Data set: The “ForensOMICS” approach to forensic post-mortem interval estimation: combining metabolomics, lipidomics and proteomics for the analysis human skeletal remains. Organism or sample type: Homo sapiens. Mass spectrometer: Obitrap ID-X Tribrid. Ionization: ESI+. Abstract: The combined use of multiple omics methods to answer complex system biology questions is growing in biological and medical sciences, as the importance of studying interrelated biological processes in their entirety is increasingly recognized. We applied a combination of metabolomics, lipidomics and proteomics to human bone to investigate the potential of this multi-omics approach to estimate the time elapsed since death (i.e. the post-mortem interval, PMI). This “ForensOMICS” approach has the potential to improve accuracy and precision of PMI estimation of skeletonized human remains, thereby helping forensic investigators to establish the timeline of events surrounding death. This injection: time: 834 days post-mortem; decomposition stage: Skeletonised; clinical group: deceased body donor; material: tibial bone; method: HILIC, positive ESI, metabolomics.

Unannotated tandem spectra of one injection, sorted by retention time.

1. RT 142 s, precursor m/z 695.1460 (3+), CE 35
vs [50-100%] | 177.1113, 221.1374, 679.4097
s [15-50%] | 173.4635, 221.6390, 243.1507, 265.1635, 283.1753, 285.5156, 309.1887, 341.3405, 924.6359, 925.1370, 969.6588, 1240.6053, 1422.1205, 1534.3270
m [4-15%] | 219.1216, 470.8104, 566.9019, 780.0889, 1151.6526

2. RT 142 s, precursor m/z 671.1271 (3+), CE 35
vs [50-100%] | 177.1115, 221.1375
s [15-50%] | 173.4583, 175.0961, 199.1243, 207.6378, 229.6513, 243.1504, 251.6631, 283.1736, 309.1900, 313.3095, 341.7759, 353.2163, 357.3355, 665.4517, 671.1245, 819.5089, 887.6077
m [4-15%] | 221.6393, 821.5645, 910.1138

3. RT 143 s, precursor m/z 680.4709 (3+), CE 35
vs [50-100%] | 173.4626, 177.1114
s [15-50%] | 199.1242, 221.1376, 265.1632, 341.3409, 664.4560, 672.9767
m [4-15%] | 249.2344, 251.6640, 309.1902, 385.3680, 547.3370, 552.3273, 585.1230, 696.4362, 767.4615, 872.5344, 924.6377, 960.5906, 1885.3132, 1915.5897

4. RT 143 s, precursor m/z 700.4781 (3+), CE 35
vs [50-100%] | 177.1113, 221.1378
s [15-50%] | 173.4613, 199.1246, 243.1495, 251.6640, 265.1636, 269.2819, 309.1914, 313.3085, 353.2157, 357.3345, 683.5278, 932.1281, 1141.8268
m [4-15%] | 175.0964, 229.6509, 247.2962, 335.9513, 535.6768, 1052.7487, 1622.9346

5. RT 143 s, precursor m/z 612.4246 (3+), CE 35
vs [50-100%] | 173.4604
s [15-50%] | 177.1112, 221.1376, 595.4759
m [4-15%] | 153.7528, 161.8909, 168.1507, 173.0084, 174.2241, 175.0965, 199.1238, 234.3337, 265.1628, 267.1329, 291.5845, 295.6835, 309.1883, 313.3092, 342.4479, 1170.9689, 1426.3910, 1472.2742

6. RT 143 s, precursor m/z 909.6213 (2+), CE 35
vs [50-100%] | 147.3502, 147.3588, 147.3678, 147.3763, 173.4588, 177.1111
s [15-50%] | 146.2686, 170.5941, 173.4661, 190.1136, 196.9746, 205.6122, 224.5077, 243.9434, 282.7858, 326.1303, 366.7441, 385.1932, 400.3057, 488.3007, 597.6599, 1191.6221

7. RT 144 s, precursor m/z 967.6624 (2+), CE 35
vs [50-100%] | 173.4588, 967.6599
s [15-50%] | 170.9794, 177.1114, 277.7090, 297.5883, 315.9593, 546.8779, 628.8438, 751.1107, 1506.8330, 1541.0669
m [4-15%] | 174.3535

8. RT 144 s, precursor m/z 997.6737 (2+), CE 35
vs [50-100%] | 173.4578, 997.6772
s [15-50%] | 173.4672, 177.1113, 989.6613
m [4-15%] | 159.7026, 161.1165, 184.5499, 196.1954, 199.1237, 220.7314, 221.1376, 249.0163, 267.0664, 283.1751, 293.5186, 313.3074, 513.6760, 723.7778, 883.3311, 1489.9100, 1714.1263

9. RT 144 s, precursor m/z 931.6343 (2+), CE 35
vs [50-100%] | 173.4568
s [15-50%] | 173.4672, 177.1115, 931.6306
m [4-15%] | 163.5508, 171.5464, 197.2533, 376.3736, 410.8637, 451.5494, 460.9713, 499.0090, 544.2329, 559.1083, 583.2232, 596.3033, 888.4459, 1282.3174, 1514.6465, 1646.2244, 1646.4976

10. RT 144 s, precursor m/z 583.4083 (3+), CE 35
vs [50-100%] | 173.4632
s [15-50%] | 177.1115, 221.1367, 538.5361
m [4-15%] | 153.3181, 170.8586, 171.0845, 176.6197, 178.2200, 180.2813, 186.1606, 191.1302, 201.4580, 380.1139, 398.0461, 479.7333, 525.3903, 553.8580, 838.7207, 983.7820, 1294.9827, 1355.3121

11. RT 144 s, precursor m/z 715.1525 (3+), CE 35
vs [50-100%] | 173.4648, 177.1111, 221.1375
s [15-50%] | 173.4554, 199.1245, 223.1528, 229.6506, 251.6631, 265.1634, 309.1895, 313.3093, 331.3281, 357.3344, 573.5002, 624.8750, 694.8035, 866.1816, 876.8779, 953.6409, 1048.6416, 1089.4323, 1097.0486

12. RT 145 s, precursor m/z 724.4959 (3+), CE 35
vs [50-100%] | 177.1113, 221.1376
s [15-50%] | 173.4646, 199.1245, 201.0695, 243.1504, 265.1631, 314.3789, 335.4731, 341.3398, 353.2161, 776.5698, 842.0192, 924.1359, 924.6342, 946.1445, 967.6573, 1254.3628, 1370.6421, 1599.3052, 1880.1891, 1915.7585

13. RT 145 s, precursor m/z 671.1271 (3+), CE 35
vs [50-100%] | 173.4559, 173.4654, 177.1114, 221.1376
s [15-50%] | 199.1245, 207.6380, 251.6645, 265.1641, 309.1899, 313.3083, 357.3356, 397.2428, 482.7305, 548.8347, 631.1396, 665.7940, 909.6169, 960.5924, 1092.6752, 1468.8186, 1693.3503, 1842.2650

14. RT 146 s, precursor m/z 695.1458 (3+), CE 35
vs [50-100%] | 173.4635
s [15-50%] | 177.1112
m [4-15%] | 162.7102, 173.8542, 180.0379, 182.4296, 183.5937, 187.7203, 189.1019, 197.2045, 219.7962, 221.1369, 225.1350, 245.5280, 299.8572, 327.5249, 341.3411, 365.2297, 365.7096, 916.5613, 1915.5482, 1915.8181

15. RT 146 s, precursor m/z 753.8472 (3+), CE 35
vs [50-100%] | 177.1114, 221.1372
s [15-50%] | 173.4595, 175.0958, 199.1243, 243.1508, 265.1642, 295.6890, 753.8457, 968.1625, 1004.6180
m [4-15%] | 158.0032, 159.4832, 167.3794, 247.0635, 251.6633, 277.1167, 353.2171, 580.6753, 1340.7667, 1388.6213, 1745.8708

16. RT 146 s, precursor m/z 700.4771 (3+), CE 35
vs [50-100%] | 177.1112, 221.1376
s [15-50%] | 173.4602, 243.1502, 251.6644, 265.1629, 313.3090, 700.4781, 798.5561, 916.5641, 931.6409, 969.6495, 1434.7366, 1541.1909
m [4-15%] | 199.1245, 239.1486, 282.7173, 361.0050, 441.9511, 757.7554, 812.2230, 945.8671

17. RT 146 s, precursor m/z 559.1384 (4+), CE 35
vs [50-100%] | 173.4595, 177.1114, 221.1377
s [15-50%] | 167.9463, 191.7799, 192.4868, 201.7056, 206.1842, 300.4154, 375.3047, 383.7926, 383.9450, 400.3192, 425.8641, 473.4824, 705.3028, 1172.8531, 1203.8977

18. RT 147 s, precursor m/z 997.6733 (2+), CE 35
vs [50-100%] | 173.4624
m [4-15%] | 177.1113, 201.0718, 219.7572, 229.9018, 357.5761, 414.8623, 457.2804, 473.4092, 552.2864, 557.1260, 561.5553, 1915.4873

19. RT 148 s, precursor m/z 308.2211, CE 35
vs [50-100%] | 308.2210
s [15-50%] | 87.8826, 105.0699, 115.0765, 131.8723, 194.8115, 204.2578, 290.2100

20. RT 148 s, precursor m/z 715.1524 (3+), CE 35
vs [50-100%] | 173.4623, 177.1112
s [15-50%] | 199.1248, 221.1375, 243.1504, 265.1631, 283.1735, 309.1889, 313.3088, 357.3334, 715.1510, 953.6470
m [4-15%] | 229.6504, 341.7759, 353.2161, 363.7912, 709.8131, 775.4806, 797.4897, 885.5449, 909.6177, 1272.9019

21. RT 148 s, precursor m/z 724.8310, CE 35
vs [50-100%] | 89.0598, 133.0862
s [15-50%] | 87.0442, 177.1126
m [4-15%] | 85.1013, 102.0673, 117.0913, 199.1257, 221.1389, 243.1522, 265.1653, 309.1912
w [0-4%] | 83.0856, 90.0631, 111.1168, 124.0804, 134.0893, 152.8203, 327.2262, 397.2439, 421.9886, 453.4964

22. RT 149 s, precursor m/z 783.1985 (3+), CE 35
vs [50-100%] | 177.1114, 221.1371
s [15-50%] | 161.9112, 173.4595, 176.0564, 222.7230, 229.6507, 249.6776, 265.1621, 341.3411, 362.6466, 369.2599, 380.6350, 411.1158, 462.8370, 778.9562, 817.8267, 1056.1896, 1521.0414

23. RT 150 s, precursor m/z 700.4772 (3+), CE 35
vs [50-100%] | 173.4565, 173.4656, 177.1112, 683.5277
s [15-50%] | 182.3911, 194.4138, 221.1380, 313.3090, 357.3357, 436.4509, 473.4388, 648.7835, 679.5152, 917.5819, 1152.8524, 1446.0052

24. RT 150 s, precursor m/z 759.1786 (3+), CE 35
vs [50-100%] | 173.4582, 173.4659, 177.1113, 221.1376, 402.7827, 499.1797, 753.6472, 797.3312, 1051.0573, 1461.8348
s [15-50%] | 161.0434, 169.3476, 173.8072, 246.9243, 279.1127

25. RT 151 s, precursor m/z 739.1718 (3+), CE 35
vs [50-100%] | 173.4573, 173.4644, 177.1113, 232.0038, 236.8670, 299.7423, 324.5922, 327.2747, 344.5551, 401.9412, 441.9940, 529.0015, 929.0856, 1032.5802, 1289.8749, 1378.4435, 1795.6031, 1915.8823
s [15-50%] | 158.8822, 172.4461, 196.9412

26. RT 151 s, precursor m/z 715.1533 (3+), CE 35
vs [50-100%] | 173.4570, 173.4666
s [15-50%] | 177.1115, 1992.0417
m [4-15%] | 168.6696, 250.3330, 250.7721, 324.2287, 349.8775, 616.5142, 1273.4807

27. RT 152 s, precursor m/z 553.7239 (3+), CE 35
vs [50-100%] | 173.4556, 173.4651, 177.1114
s [15-50%] | 177.4778, 223.0622, 283.1684, 355.0681, 365.0043, 371.0986, 388.9536, 459.9816, 474.8759, 602.2619, 668.2276, 864.4792, 890.2184
m [4-15%] | 152.6119, 216.7771

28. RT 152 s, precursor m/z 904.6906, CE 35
vs [50-100%] | 133.0853, 269.7393, 645.3026, 831.1075, 888.6673
s [15-50%] | 110.0394, 115.1270, 171.8729, 259.7872, 268.2936, 303.2281

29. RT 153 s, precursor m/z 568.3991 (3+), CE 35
vs [50-100%] | 147.3616, 177.1112, 221.1373, 551.4491
s [15-50%] | 147.3345, 147.3438, 147.3530, 147.3700, 147.3790, 173.4593, 237.5812, 243.1516, 280.2106, 313.3091, 327.2000, 330.7375, 379.4694, 415.3304, 794.9304, 1005.6130, 1054.0825, 1566.5496

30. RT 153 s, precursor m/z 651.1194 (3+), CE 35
vs [50-100%] | 173.4551, 173.4653
s [15-50%] | 177.1118, 197.9012, 221.1377, 221.3364, 294.1294, 330.9250, 468.1967, 768.0070, 768.0905, 1256.8884, 1429.4933, 1897.4661
m [4-15%] | 197.9601, 228.1205, 253.0789

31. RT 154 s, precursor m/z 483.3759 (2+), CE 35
vs [50-100%] | 133.0852, 173.4627
s [15-50%] | 177.1117, 199.1244, 283.1734
m [4-15%] | 97.2059, 107.7459, 114.8072, 127.1886, 153.1967, 153.6554, 155.4088, 163.5745, 201.4684, 216.6855, 226.6250, 394.7198, 467.2401, 503.3068, 524.4547, 536.8812, 571.2185

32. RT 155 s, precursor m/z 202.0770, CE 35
vs [50-100%] | 202.0769
m [4-15%] | 58.0648, 147.9926
w [0-4%] | 58.9924, 59.8927, 59.9405, 86.0959, 94.1175, 119.8842, 183.9750, 194.1332

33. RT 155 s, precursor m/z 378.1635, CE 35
vs [50-100%] | 378.1630
s [15-50%] | 72.0805, 120.0801, 122.1259, 259.8547, 279.1310, 312.9330, 344.3297
m [4-15%] | 209.1131

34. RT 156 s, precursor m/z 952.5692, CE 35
vs [50-100%] | 255.1327, 368.2172, 467.2847, 651.4053, 736.4576, 821.5094
s [15-50%] | 199.1431, 227.1378, 312.1904, 326.2059, 453.2696, 552.3368, 566.3526, 637.3896, 722.4420
m [4-15%] | 241.1174, 340.2220, 354.2003, 425.2750, 510.3260
w [0-4%] | 368.2438, 411.2603

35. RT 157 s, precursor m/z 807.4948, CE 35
vs [50-100%] | 453.2695, 637.3898, 722.4421
s [15-50%] | 199.1432, 227.1380, 241.1172, 255.1329, 312.1906, 354.2016, 368.2173, 552.3371
m [4-15%] | 227.1994, 326.2062, 411.2593, 439.2540, 496.3116, 623.3743, 708.4265, 807.4940
w [0-4%] | 89.0591, 133.0852, 425.2728

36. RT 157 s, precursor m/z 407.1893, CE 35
vs [50-100%] | 407.1893
m [4-15%] | 70.0646, 223.1042, 367.6611, 389.1776
w [0-4%] | 101.9241, 287.9935, 347.0486

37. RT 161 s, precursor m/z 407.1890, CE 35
vs [50-100%] | 407.1884
s [15-50%] | 80.0473, 155.9729, 180.2328, 354.1084, 399.7525, 401.7819

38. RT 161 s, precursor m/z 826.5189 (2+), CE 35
vs [50-100%] | 326.2062, 411.2594, 467.2849, 722.4424, 821.5096
s [15-50%] | 199.1432, 227.1380, 255.1327, 368.2174, 566.3525, 651.4059, 736.4579
m [4-15%] | 312.1910, 425.2743, 453.2699, 496.3118, 510.3264, 623.3738, 637.3880, 723.4439, 797.4727, 822.5138

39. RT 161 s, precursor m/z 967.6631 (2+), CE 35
vs [50-100%] | 173.4637
s [15-50%] | 320.6328, 348.1945, 480.0445, 496.7382, 638.0881, 827.2365, 906.3882, 936.7812, 1301.7104, 1690.3025

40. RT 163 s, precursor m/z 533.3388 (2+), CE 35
vs [50-100%] | 133.0853
s [15-50%] | 177.1113, 199.1244, 221.1375
m [4-15%] | 102.0670, 131.0696, 173.4638, 221.6389, 243.1505, 283.1743, 309.1901, 353.2157, 516.3108, 524.8252, 635.3843, 679.4093, 723.4343, 740.4619, 784.4875, 828.5140, 855.5098, 872.5431

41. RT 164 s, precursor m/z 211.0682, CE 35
vs [50-100%] | 70.0649, 112.0751, 211.0679
s [15-50%] | 62.9180, 126.0544, 165.1013, 169.0974, 179.1220, 196.0046

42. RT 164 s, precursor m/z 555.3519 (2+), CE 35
vs [50-100%] | 133.0852
s [15-50%] | 134.0884, 173.4615, 177.1114, 221.1376, 371.2263
m [4-15%] | 148.6615, 173.0139, 178.1145, 221.6395, 230.1517, 281.3141, 283.1731, 397.2399, 538.8303, 679.4009, 724.4363, 732.3804, 784.4859, 794.1370, 829.5084, 922.1042

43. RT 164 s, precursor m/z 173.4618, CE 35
vs [50-100%] | 86.0596, 100.0751, 114.0544
s [15-50%] | 69.0062, 70.0648, 85.0474, 113.9074

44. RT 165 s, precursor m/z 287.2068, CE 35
vs [50-100%] | 70.0647, 83.8727, 98.0596, 114.0544, 126.0543, 197.1277, 236.8282

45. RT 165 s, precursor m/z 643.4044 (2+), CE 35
vs [50-100%] | 133.0852
s [15-50%] | 177.1113, 199.1246, 221.1374
m [4-15%] | 131.0696, 173.4635, 175.0960, 207.6380, 221.6389, 243.1503, 265.1639, 283.1743, 309.1896, 353.2163, 397.2420, 634.8922, 635.3906, 643.4025, 916.5640, 960.5922, 1004.6140, 1048.6393

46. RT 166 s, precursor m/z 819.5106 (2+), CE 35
vs [50-100%] | 173.4588
s [15-50%] | 173.4681, 326.2058, 723.4474, 809.5030
m [4-15%] | 147.1844, 165.8556, 189.7444, 212.2416, 398.6061, 425.4317, 710.6269, 722.4363, 808.4949, 821.5829, 997.6886, 1397.5240

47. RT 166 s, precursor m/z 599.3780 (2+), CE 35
vs [50-100%] | 133.0852
s [15-50%] | 177.1113, 221.1374
m [4-15%] | 117.0903, 131.0696, 134.0884, 147.3450, 147.3550, 147.3744, 173.4608, 199.1247, 243.1503, 265.1629, 309.1897, 353.2168, 590.8647, 591.3636, 723.4405, 784.4880, 811.4860, 916.5636, 917.5632

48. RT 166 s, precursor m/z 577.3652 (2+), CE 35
vs [50-100%] | 133.0852
s [15-50%] | 173.4644, 177.1113, 199.1243, 221.1371
m [4-15%] | 117.0903, 131.0694, 134.0886, 173.4551, 175.0952, 178.1146, 199.6261, 207.6368, 221.6387, 243.1509, 243.6515, 252.1662, 569.3536, 724.1578, 768.4639, 785.4919, 917.5694

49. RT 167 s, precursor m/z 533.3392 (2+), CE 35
vs [50-100%] | 133.0851
s [15-50%] | 173.4603, 177.1114, 199.1243, 221.1374
m [4-15%] | 102.0668, 134.0884, 134.5728, 137.3693, 209.3568, 209.7471, 239.2621, 243.1501, 254.1722, 255.0402, 278.7126, 294.5363, 307.2880, 524.8253, 564.6636, 828.5168, 1020.3123

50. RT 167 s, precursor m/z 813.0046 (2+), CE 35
vs [50-100%] | 312.1905, 326.2061, 411.2592, 439.2537, 623.3737, 722.4427, 793.4780
s [15-50%] | 199.1432, 227.1380, 241.1173, 354.2014, 397.2441, 412.2625, 453.2694, 496.3111, 538.3212, 637.3889, 708.4258, 709.4304, 723.4448, 794.4813, 807.4941

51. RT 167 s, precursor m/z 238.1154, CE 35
vs [50-100%] | 238.1152
m [4-15%] | 61.8885, 65.0347, 96.9031, 124.9637, 160.0340, 219.9687

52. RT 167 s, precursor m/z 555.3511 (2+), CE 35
vs [50-100%] | 133.0852
s [15-50%] | 173.4578, 177.1111, 221.1375, 546.8376
m [4-15%] | 173.4664, 199.1244, 214.7517, 243.1503, 251.6638, 265.1642, 283.1735, 299.0775, 304.5327, 309.1897, 327.1995, 371.2259, 533.1759, 811.4913, 828.5107, 911.0963, 945.3843

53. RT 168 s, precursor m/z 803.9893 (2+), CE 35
vs [50-100%] | 312.1904, 326.2065, 411.2586, 439.2534, 623.3731, 708.4249, 722.4429
s [15-50%] | 147.3550, 147.3642, 173.4633, 199.1437, 227.1379, 241.1166, 354.2013, 412.2627, 440.2582, 453.2699, 538.3196, 624.3792, 637.3852, 793.4762, 794.4807

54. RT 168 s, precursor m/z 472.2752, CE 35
vs [50-100%] | 81.9677, 86.0960, 333.9867, 403.4486

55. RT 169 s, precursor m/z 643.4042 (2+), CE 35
vs [50-100%] | 133.0852
s [15-50%] | 173.4602, 177.1113, 199.1241, 221.1373
m [4-15%] | 175.0956, 229.6513, 251.6633, 265.1632, 309.1908, 353.2158, 397.2419, 634.8894, 635.3902, 916.5679, 960.5951, 1004.6160, 1005.6262, 1048.6396, 1075.6434, 1092.6633, 1136.7042

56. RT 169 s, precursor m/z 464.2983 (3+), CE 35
vs [50-100%] | 133.0851, 177.1111
s [15-50%] | 221.1374, 447.4028
m [4-15%] | 124.0799, 131.0696, 146.0928, 147.3519, 147.3605, 155.0981, 173.4586, 173.4656, 199.1245, 243.1497, 265.1633, 283.1737, 353.2154, 397.2421, 475.5442, 591.3553, 635.3817, 679.4082

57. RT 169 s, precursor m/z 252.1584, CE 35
vs [50-100%] | 206.1531, 234.1475, 252.1585
s [15-50%] | 61.9814

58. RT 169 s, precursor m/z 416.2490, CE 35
vs [50-100%] | 72.0802, 188.1865, 238.0393, 263.2579, 292.2124, 311.2880

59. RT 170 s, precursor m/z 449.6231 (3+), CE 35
vs [50-100%] | 133.0856, 147.3560, 177.1117
s [15-50%] | 121.2417, 141.2012, 143.6743, 147.3357, 147.3457, 147.3656, 147.3758, 147.3849, 173.4577, 173.4647, 208.8270, 258.5152, 299.9329, 427.7221, 922.4772, 961.3259, 1066.8176, 1067.9663, 1086.6919

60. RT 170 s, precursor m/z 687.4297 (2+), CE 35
vs [50-100%] | 133.0853
s [15-50%] | 177.1113, 199.1244, 221.1373
m [4-15%] | 124.0800, 134.0887, 173.4609, 229.6514, 243.1505, 243.6510, 309.1895, 327.2004, 353.2165, 679.4185, 687.4318, 916.5591, 960.5865, 1004.6176, 1048.6381, 1049.6360, 1093.6692, 1136.6906

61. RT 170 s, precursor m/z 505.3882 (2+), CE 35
vs [50-100%] | 173.4624
s [15-50%] | 133.0852, 177.1115, 221.1375
m [4-15%] | 102.2171, 104.0660, 106.4460, 116.0589, 119.9498, 120.7322, 125.9940, 127.7679, 146.6719, 163.8273, 176.7470, 227.8429, 362.2224, 517.2177, 524.0740, 547.3325, 609.4131, 816.6437

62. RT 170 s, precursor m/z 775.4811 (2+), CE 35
vs [50-100%] | 133.0852
s [15-50%] | 177.1113, 221.1374
m [4-15%] | 131.0696, 147.3591, 147.3772, 173.4640, 199.1242, 251.6640, 283.1739, 397.2422, 766.9647, 767.4697, 916.5616, 960.5876, 1004.6152, 1093.6749, 1136.6958, 1137.7021, 1180.7181, 1224.7407, 1312.8021

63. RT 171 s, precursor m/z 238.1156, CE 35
vs [50-100%] | 238.1153
m [4-15%] | 55.0397, 157.0418, 193.1752, 197.0528
